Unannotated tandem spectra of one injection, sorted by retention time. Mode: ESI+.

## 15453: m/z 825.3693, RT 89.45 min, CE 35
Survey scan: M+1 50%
strong (>30%): 271.0712 512.5328 693.4371
medium (5-30%): 313.1217 511.4588 806.5748 807.6743
weak (<5%): 283.2229 369.4164 379.0937 494.4175 496.4079 513.4796 657.4976 675.4541 805.9345

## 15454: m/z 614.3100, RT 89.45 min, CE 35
strong (>30%): 442.7169 595.4053 596.4098 597.2495
medium (5-30%): 311.2345 407.1746 426.8726 439.6507 447.2852 484.3692 495.7473 510.3509 539.4746 545.1921 550.4720 566.7414 567.7426 568.6673 578.2432 579.3580 584.2576 604.8168

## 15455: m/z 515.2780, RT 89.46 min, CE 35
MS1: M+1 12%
strong (>30%): 401.3763 415.2773 416.3066 417.3441 431.1493 433.4119 477.0928 478.5363 485.9151 497.4152
medium (5-30%): 281.2389 289.1700 317.2875 319.3924 331.3451 363.1011 373.2615 403.3699 405.3630 474.4394 487.2074 500.3980

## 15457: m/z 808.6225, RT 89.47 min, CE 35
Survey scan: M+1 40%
strong (>30%): 496.4377
medium (5-30%): 419.3856 566.3303
weak (<5%): 437.3043 790.5870

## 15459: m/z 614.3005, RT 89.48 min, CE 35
strong (>30%): 595.4865 596.4725
medium (5-30%): 231.8051 237.1634 357.6741 372.1796 422.9982 441.2689 444.0939 448.4698 481.3111 485.3921 486.7088 509.6078 513.4547 524.7955 552.5723 553.4739 555.4510 556.3405 567.8256 570.5363

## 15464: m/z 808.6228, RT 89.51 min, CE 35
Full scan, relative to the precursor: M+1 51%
strong (>30%): 496.4796
medium (5-30%): 313.3370 419.3749 566.3745
weak (<5%): 478.5668 790.4321

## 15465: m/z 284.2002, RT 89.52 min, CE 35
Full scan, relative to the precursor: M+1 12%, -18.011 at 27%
strong (>30%): 156.0782 157.0479 256.2288
medium (5-30%): 130.0088 158.0540 168.0603 172.1646 185.2037 186.1018 199.2031 200.0947 242.2511 248.2871 254.1977 266.2596 267.2434
weak (<5%): 122.0705 143.1788 170.1484 184.0785 213.1163 249.2087

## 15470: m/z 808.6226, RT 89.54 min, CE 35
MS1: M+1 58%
strong (>30%): 496.4733
medium (5-30%): 313.3539 419.4027 497.5547
weak (<5%): 420.3930 791.5527

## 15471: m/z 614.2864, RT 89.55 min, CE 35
strong (>30%): 483.4189 595.4479 596.4191
medium (5-30%): 310.9202 372.2576 409.3452 456.9686 466.9011 484.2079 508.5667 521.3242 523.4011 526.4980 553.5148 554.8394 555.4980 567.6074 568.3221 579.5134 590.7606 591.8199 597.4000

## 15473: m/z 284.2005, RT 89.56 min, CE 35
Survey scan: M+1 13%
strong (>30%): 157.0414 256.2767
medium (5-30%): 129.9905 156.0168 158.1004 172.1370 185.0947 186.0992 199.1114 200.0725 242.2445 248.2467 254.2195 266.2191 267.2375
weak (<5%): 122.0680 168.1109 171.1814 184.0921 198.0973 228.1951 249.2226

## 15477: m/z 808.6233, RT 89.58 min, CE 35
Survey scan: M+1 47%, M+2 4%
strong (>30%): 496.4622 497.4673
medium (5-30%): 313.3385 419.3677
weak (<5%): 420.3615 437.2652

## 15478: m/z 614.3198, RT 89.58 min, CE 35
strong (>30%): 385.8256 425.2098 567.5590 595.5893 596.5076
medium (5-30%): 326.3324 339.3121 357.2554 376.2876 433.3037 439.2310 467.5432 540.3990 551.5389 556.5256 568.5444 578.4046 579.5598 581.7084 591.2046 594.8073 597.3005

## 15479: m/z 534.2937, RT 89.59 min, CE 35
strong (>30%): 475.3920 516.3531
medium (5-30%): 419.2858 422.2033 473.1561 515.3996
weak (<5%): 184.0046 201.2031 203.1807 236.8850 305.2958 348.0958 349.6656 435.4026 449.2565 471.4370 476.2769 478.2599 486.5623 488.2818 489.2433 519.0759

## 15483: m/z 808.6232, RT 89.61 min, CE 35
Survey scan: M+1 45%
strong (>30%): 496.4203
medium (5-30%): 313.3049 419.3716 420.4370 497.4532
weak (<5%): 478.4276 790.7556

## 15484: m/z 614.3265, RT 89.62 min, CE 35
strong (>30%): 595.5131 596.3040
medium (5-30%): 181.1638 272.9451 284.9418 295.0549 311.2874 351.4362 385.4199 443.2951 479.3661 483.3836 486.2213 495.0546 510.5514 540.4912 547.4612 554.6921 570.3807 579.5912 585.1609 604.4778

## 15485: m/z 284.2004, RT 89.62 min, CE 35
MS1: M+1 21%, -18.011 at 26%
strong (>30%): 156.1185 157.0208 256.1793 266.2281
medium (5-30%): 130.0035 158.0480 168.1401 170.0421 185.0731 186.0511 198.1448 199.1131 200.0750 242.2217 248.2785 254.2892 267.2778
weak (<5%): 122.0335 160.0663 172.0086 184.0940 249.2082

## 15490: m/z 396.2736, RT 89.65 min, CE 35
strong (>30%): 259.1766 277.1682 378.4086
medium (5-30%): 138.9994 147.0411 159.0623 164.9073 171.0414 174.9487 199.2501 217.1599 231.2601 241.1902 343.3311 377.3113 379.1464
weak (<5%): 143.1640 160.8881 188.8831 350.3819 361.2960 387.8913

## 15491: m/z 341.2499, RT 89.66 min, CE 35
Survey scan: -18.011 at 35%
strong (>30%): 323.2473
weak (<5%): 121.0175 142.9745 173.0233 223.1709 245.1907 295.2967 299.2517 305.2186 313.3791

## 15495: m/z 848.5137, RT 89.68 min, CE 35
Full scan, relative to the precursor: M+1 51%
strong (>30%): 831.3890
medium (5-30%): 353.2897 373.2474 591.4473 727.3939 829.6926
weak (<5%): 269.3003 417.1627 505.3182 549.4221 551.5660 635.0059 637.5067 659.6423 683.1727 697.5161 720.5737 787.5638 804.1402 811.8254 814.3040 816.8991

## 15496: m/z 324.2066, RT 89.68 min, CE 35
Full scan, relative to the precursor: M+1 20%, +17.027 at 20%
strong (>30%): 268.0914
weak (<5%): 212.0637

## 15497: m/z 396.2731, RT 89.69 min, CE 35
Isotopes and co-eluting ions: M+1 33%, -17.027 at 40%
strong (>30%): 259.1805 277.0958 378.2884 378.9095
medium (5-30%): 139.0384 144.8779 147.1028 159.0778 171.0204 176.8998 189.1107 241.2752 263.2669 295.0642 343.1986 349.3682 350.3756 360.4214 361.1297 365.4400 368.3344 377.3009

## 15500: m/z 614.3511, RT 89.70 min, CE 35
strong (>30%): 311.2657 411.3787 553.5366 554.5523 595.2581 596.3179
medium (5-30%): 353.3478 402.3951 405.3525 419.3743 524.8603 525.4941 527.7802 556.2557 559.6508 569.6288 579.1929 581.6813 585.7778 590.6074 597.0095 604.4160

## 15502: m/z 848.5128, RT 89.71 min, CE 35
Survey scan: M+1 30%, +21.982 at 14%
strong (>30%): 831.3229
medium (5-30%): 373.2150 505.2670 727.3370 787.3456 829.8495
weak (<5%): 251.2371 264.9966 269.2346 309.2213 311.2243 337.2003 419.2076 497.4872 507.3025 593.5435 610.3751 659.6899 699.1739 774.4888 776.5895 831.9359

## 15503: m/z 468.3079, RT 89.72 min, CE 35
strong (>30%): 327.3829 450.1421
medium (5-30%): 407.1672
weak (<5%): 408.3765 410.3533 431.1962 432.4026 436.4557 450.9263

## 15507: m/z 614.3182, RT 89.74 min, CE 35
strong (>30%): 358.1314 539.5314 555.7462 595.4295 596.3917 597.5841 604.6705
medium (5-30%): 287.1107 340.3179 353.2970 371.2899 405.2758 493.4435 497.6079 525.2254 526.3386 530.4783 554.5786 568.5654 577.6165 582.3277 583.3551

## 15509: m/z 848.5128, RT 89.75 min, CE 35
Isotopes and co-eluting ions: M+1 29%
strong (>30%): 831.3661
medium (5-30%): 373.3647 727.3810 787.3929 830.3829
weak (<5%): 251.1672 269.1189 327.2277 329.0690 353.1834 400.8781 505.1009 510.4626 548.8020 563.5723 725.0379 743.3801 801.6113 817.7049

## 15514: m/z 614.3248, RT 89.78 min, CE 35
strong (>30%): 584.4050 595.4970 596.5205
medium (5-30%): 304.0585 310.8426 354.9271 427.2855 441.4896 452.4730 485.2766 511.4407 516.2681 538.1429 545.5748 554.7725 556.4417 567.6367 569.9149 573.1641 582.7192 597.4600 604.5220

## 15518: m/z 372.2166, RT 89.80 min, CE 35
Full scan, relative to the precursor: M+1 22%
strong (>30%): 184.0777
medium (5-30%): 142.0205
weak (<5%): 113.9403 354.3016

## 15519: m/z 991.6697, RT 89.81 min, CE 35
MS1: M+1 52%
strong (>30%): 479.4584 496.4639 497.4739
medium (5-30%): 478.3990 498.5013 511.6114 599.3876 600.3915
weak (<5%): 420.2689 510.5601 512.4241

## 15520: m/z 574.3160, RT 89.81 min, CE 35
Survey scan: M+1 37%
strong (>30%): 262.1090 556.4619
medium (5-30%): 181.9944 185.0343 313.3682 439.2961 440.4350 555.4316
weak (<5%): 244.1304 401.8215 444.2722 543.5268 565.1381

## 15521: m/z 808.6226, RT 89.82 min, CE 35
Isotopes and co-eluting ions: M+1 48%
strong (>30%): 496.4903 497.4668 498.5316
medium (5-30%): 313.3086 420.4960 792.1937
weak (<5%): 314.2581 421.3731 478.6645 479.4971 792.9728

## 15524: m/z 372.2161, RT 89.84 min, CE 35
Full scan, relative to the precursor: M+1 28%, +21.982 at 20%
strong (>30%): 183.9631
medium (5-30%): 142.0260
weak (<5%): 114.0113 353.3637 356.0949

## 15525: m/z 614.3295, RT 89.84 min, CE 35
strong (>30%): 551.4199 568.0023 583.7685 595.7164 596.7280
medium (5-30%): 266.2170 361.2099 383.2963 419.5137 433.1722 449.3646 457.4430 467.2076 479.8508 553.6166 554.5189 569.9903 578.4067 579.1511 586.4995 591.4831 598.2861

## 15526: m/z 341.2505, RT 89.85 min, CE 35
strong (>30%): 323.2296
weak (<5%): 173.0670 305.2104

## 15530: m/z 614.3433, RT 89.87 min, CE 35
strong (>30%): 351.1091 427.3209 553.5436 554.5312 568.8456 577.2990 595.5923 596.5377 597.3077
medium (5-30%): 287.0900 423.4506 463.4938 483.3892 509.5794 514.3480 525.5220 539.6513 545.0397 550.2196 567.9214 579.5358 586.0594

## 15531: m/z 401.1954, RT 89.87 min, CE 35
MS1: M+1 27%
strong (>30%): 123.0565 169.0777
medium (5-30%): 151.0440 152.9214 155.1147 175.0829 184.9427 196.9768 213.1637 215.1524 225.1417 229.0992 271.1843 283.3474 301.2500 303.0611 313.2280 317.2668 327.1480 339.2779 373.3511 383.3540

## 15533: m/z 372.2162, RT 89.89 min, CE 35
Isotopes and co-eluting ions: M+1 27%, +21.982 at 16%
strong (>30%): 183.9561 185.0648
medium (5-30%): 142.0697 355.3471
weak (<5%): 114.0285 143.0619 288.1793 301.9776 309.6783 313.3871 326.2469 327.2263 328.2349 329.4072 341.2958 345.2877 356.3503

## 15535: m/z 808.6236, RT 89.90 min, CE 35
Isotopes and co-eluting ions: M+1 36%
strong (>30%): 496.4131
medium (5-30%): 313.3678 419.4215 790.6027
weak (<5%): 437.3504 478.3663 643.4277 661.3767 789.9932

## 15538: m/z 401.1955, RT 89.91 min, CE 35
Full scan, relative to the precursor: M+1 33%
strong (>30%): 123.0715 168.9966
medium (5-30%): 151.0215 155.0138 175.1177 184.9387 212.9679 215.1703 255.0768 271.2057 301.1324 313.2021 317.1104 327.0956 331.0475 339.2730 382.4215 383.2439
weak (<5%): 157.1143 167.1369 183.0940 211.1768

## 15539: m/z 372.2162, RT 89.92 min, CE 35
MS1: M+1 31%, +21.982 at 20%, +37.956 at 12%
strong (>30%): 184.0276
medium (5-30%): 142.0096 185.1352
weak (<5%): 354.3587 355.3686

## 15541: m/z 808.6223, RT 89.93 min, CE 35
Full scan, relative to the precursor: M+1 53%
strong (>30%): 496.4681
medium (5-30%): 313.2644 419.3680 790.5436
weak (<5%): 478.5338 643.4555 661.3279 715.4113

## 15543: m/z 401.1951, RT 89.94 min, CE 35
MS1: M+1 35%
strong (>30%): 123.0725 169.0022
medium (5-30%): 151.0326 155.0865 175.0824 184.9690 213.1045 215.2082 313.2146 317.2024 331.2125 339.2845 355.2123 383.2887
weak (<5%): 167.0224 227.0603 229.0659 241.1629 243.1228 283.1744 301.2226 373.3964

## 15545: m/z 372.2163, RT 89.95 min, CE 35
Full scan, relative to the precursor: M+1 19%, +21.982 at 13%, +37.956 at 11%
strong (>30%): 183.9989
medium (5-30%): 142.0132 185.1058
weak (<5%): 114.0371 354.4185 355.3474

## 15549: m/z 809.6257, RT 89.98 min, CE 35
strong (>30%): 496.4787 497.4460
medium (5-30%): 419.3607 790.8909 791.6001
weak (<5%): 420.3871 479.4738 662.4241 716.4167

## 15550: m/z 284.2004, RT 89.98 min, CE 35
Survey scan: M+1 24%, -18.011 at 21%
strong (>30%): 156.1283 157.0485 256.2930 266.2074
medium (5-30%): 122.0350 129.9975 157.9712 172.0788 185.1514 186.0600 199.1837 200.1658 242.2113 248.2628 254.2843 267.2153
weak (<5%): 168.1530 169.9920 184.0610 241.2366 249.2928 265.1823

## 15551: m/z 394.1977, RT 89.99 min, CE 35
strong (>30%): 152.0478 256.1074 348.3975 366.0375 375.3316 376.2104
medium (5-30%): 261.1713 264.7146 266.2140 276.9142 294.1522 304.2875 321.9644 333.2589 335.2121 336.1570 343.7117 349.3614 358.4043 362.2955 377.1745 384.7353

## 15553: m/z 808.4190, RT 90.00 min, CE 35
strong (>30%): 496.4384 790.5198
medium (5-30%): 313.3188 419.3884 661.2955 715.5119 789.9191
weak (<5%): 437.4088 478.3528 643.2928 733.5529 772.4667

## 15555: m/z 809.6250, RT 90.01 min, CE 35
strong (>30%): 496.4568 791.5659
medium (5-30%): 313.3205 419.3178 497.5429 662.5388 790.8879
weak (<5%): 420.5087 425.2161 463.4456 478.4263 644.2637 661.7977 716.4938 734.6139 773.3539

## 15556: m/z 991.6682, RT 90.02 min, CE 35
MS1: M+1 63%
strong (>30%): 496.3872
medium (5-30%): 478.3984 510.4465 973.1689
weak (<5%): 477.5317 599.5190 932.8103 947.3462 947.9668

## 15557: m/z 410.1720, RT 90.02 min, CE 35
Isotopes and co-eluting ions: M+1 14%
strong (>30%): 378.3622 391.3131 392.3327
medium (5-30%): 237.1534 250.1308 263.2393 321.3099 345.9190 347.2918 348.2232 349.1494 350.0705 351.2780 363.4487 364.3485 366.7596 373.3444 374.3403 377.6713 382.2907 393.2380 400.8334

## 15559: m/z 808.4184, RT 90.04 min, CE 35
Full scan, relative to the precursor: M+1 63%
strong (>30%): 496.4542 790.4492
medium (5-30%): 313.2971 419.3717 643.5168 661.4267 715.5534 789.7558
weak (<5%): 455.4446 463.3746 478.5197 483.5031 515.2291 517.4232 540.6642 612.4064 642.6645 678.9929 733.3978 746.5974 772.6149

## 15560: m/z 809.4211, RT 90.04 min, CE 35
strong (>30%): 496.4272 790.3886 791.4468
medium (5-30%): 313.3409 419.3436 497.5891 643.4380 661.2946 662.3219 715.4258
weak (<5%): 314.3666 420.3862 483.5392 517.3577 612.3953 644.4142 679.3107 680.3945 716.4355 733.4521 734.4978 772.5198

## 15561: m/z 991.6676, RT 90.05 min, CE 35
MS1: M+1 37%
strong (>30%): 478.4571 496.4285
medium (5-30%): 510.4174 599.2267 973.1946 973.9749
weak (<5%): 587.0936 633.8683 744.5841 820.6215 837.7898 844.8241 847.5665 929.6842 948.5432 974.7590

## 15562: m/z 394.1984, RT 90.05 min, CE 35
strong (>30%): 152.0838 256.1124 335.2827 348.3416 366.3742 375.2710 376.2616
medium (5-30%): 154.9787 163.9587 251.2610 265.1844 293.8574 302.3052 309.3618 333.4039 334.3100 336.2722 347.2002 351.1434 358.3689 362.2878 377.0435

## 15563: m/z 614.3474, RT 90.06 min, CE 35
strong (>30%): 540.7500 551.4911 595.5100 596.4569
medium (5-30%): 310.8851 345.3480 351.2111 353.2721 423.3077 441.3173 442.1119 453.7473 514.5898 521.3405 553.2509 567.6068 569.6816 572.2749 579.1358 585.6655 590.9716 597.4565

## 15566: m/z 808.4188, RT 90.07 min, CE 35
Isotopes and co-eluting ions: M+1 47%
strong (>30%): 496.5234 790.3925
medium (5-30%): 419.4073 643.4404 661.4846 715.6516
weak (<5%): 313.3126 455.4547 558.4911 612.3834 679.3098 733.6537 772.4221

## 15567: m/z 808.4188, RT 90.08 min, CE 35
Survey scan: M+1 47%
strong (>30%): 496.4848 790.4098 791.4171
medium (5-30%): 419.3679 497.4517 643.3736 661.3246 715.5153
weak (<5%): 274.1879 313.3426 483.5076 612.4158 644.3417 662.4901 679.1992 687.4321 733.5507 734.4894 772.5459

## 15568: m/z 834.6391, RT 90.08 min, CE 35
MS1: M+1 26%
strong (>30%): 496.4530
medium (5-30%): 419.4268
weak (<5%): 816.6047

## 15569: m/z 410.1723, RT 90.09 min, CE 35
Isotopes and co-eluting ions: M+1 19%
strong (>30%): 378.2450 391.3846 392.2906
medium (5-30%): 182.1254 195.0344 215.1570 223.1832 237.1288 268.0475 298.2606 321.2356 349.1900 351.2775 352.3034 365.2736 367.2311 373.3539 377.3295 381.2793 382.3286 400.7686 401.8097

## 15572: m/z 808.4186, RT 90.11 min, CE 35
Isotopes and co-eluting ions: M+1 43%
strong (>30%): 496.4624 790.4363 791.4164
medium (5-30%): 313.3250 419.4548 497.5469 643.3948 661.3322 679.2524 715.5381
weak (<5%): 515.3803 612.2869 644.4005 662.5118 716.5068 733.4388 772.4677

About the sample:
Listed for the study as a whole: Petroselinum crispum, blank sample
Mass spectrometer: LTQ-FT (Thermo Fisher Scientific)
Run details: treatment: cultivation shelf grown; cultivar: Paramount; organism: Petroselinum crispum; tissue: root
Study: LC-MS analysis of parsley
Repository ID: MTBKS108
